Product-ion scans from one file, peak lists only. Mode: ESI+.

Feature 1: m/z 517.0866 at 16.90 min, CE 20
57.028 4
62.909 4
95.091 5
108.883 4
128.102 4
165.173 3
174.210 3
229.001 13
274.079 4
280.789 4
310.845 3
339.038 21
341.054 100
360.064 4
416.121 5
431.085 4
476.723 4
517.086 8

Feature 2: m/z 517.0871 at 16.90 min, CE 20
72.915 3
139.841 5
156.077 5
178.225 17
229.001 11
236.269 5
250.213 5
267.124 9
269.070 7
327.919 5
339.038 25
341.053 100
377.233 5
481.250 4
493.090 5
517.087 15

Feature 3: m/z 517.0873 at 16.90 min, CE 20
144.858 3
153.123 3
178.226 3
229.001 7
297.063 5
323.060 4
324.067 4
339.037 26
339.101 3
341.030 5
341.053 100
359.064 4
392.703 3
397.064 5
402.114 3
431.086 6
468.731 3
517.087 10

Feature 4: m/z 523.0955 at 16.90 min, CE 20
118.868 2
170.081 2
227.061 4
245.070 37
263.081 13
277.217 2
281.283 2
325.027 3
331.131 2
361.783 2
368.168 2
378.350 2
384.323 2
443.139 100
463.945 2
490.338 3
516.192 2
523.094 5

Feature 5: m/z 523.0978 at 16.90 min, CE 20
60.054 2
68.010 2
70.947 2
139.875 2
167.933 2
208.013 3
208.967 2
227.060 7
230.260 2
245.070 33
263.081 15
325.026 5
347.101 3
384.115 3
389.908 2
443.138 100
457.893 2
523.094 3

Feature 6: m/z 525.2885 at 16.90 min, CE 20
70.041 6
75.109 3
205.023 5
250.764 5
331.190 7
349.202 15
353.821 5
365.452 6
472.403 6
485.061 8
503.065 7
525.290 100

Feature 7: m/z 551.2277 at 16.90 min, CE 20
97.099 2
189.242 2
237.756 3
252.889 2
321.161 3
343.008 2
353.000 4
362.989 10
363.123 58
375.170 5
381.134 100
404.149 5
467.312 2
471.121 2
503.424 2
533.666 2
551.229 18

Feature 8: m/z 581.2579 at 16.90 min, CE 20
66.886 2
71.028 2
81.941 2
108.862 1
122.990 2
168.196 1
171.081 2
171.975 2
173.207 1
178.228 5
201.142 1
263.043 2
328.864 2
405.124 2
405.225 100
581.258 37

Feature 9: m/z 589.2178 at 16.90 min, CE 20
62.988 2
69.932 2
137.070 2
148.861 2
149.115 1
152.062 3
185.939 1
285.101 3
310.784 3
321.953 2
341.091 5
383.079 5
401.082 3
401.113 100
413.185 28
473.555 2
572.998 2
583.600 3

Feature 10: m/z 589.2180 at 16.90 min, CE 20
57.080 2
67.926 2
98.972 2
121.867 2
145.935 2
208.767 2
243.091 3
262.134 2
267.091 2
285.101 2
341.092 7
383.081 4
401.113 100
413.185 24
413.249 2
419.124 4
509.840 2
525.343 2

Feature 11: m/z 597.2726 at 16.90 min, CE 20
178.228 4
219.101 2
331.153 3
597.273 100

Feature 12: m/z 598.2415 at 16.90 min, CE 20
64.088 2
85.101 2
124.940 2
217.050 2
283.096 19
284.094 100
285.092 2
301.105 2
302.104 22
311.892 2
427.425 2
493.379 2
510.262 10
525.557 2
550.214 2
550.700 2
598.244 7

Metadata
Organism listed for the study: Homo sapiens
Dataset: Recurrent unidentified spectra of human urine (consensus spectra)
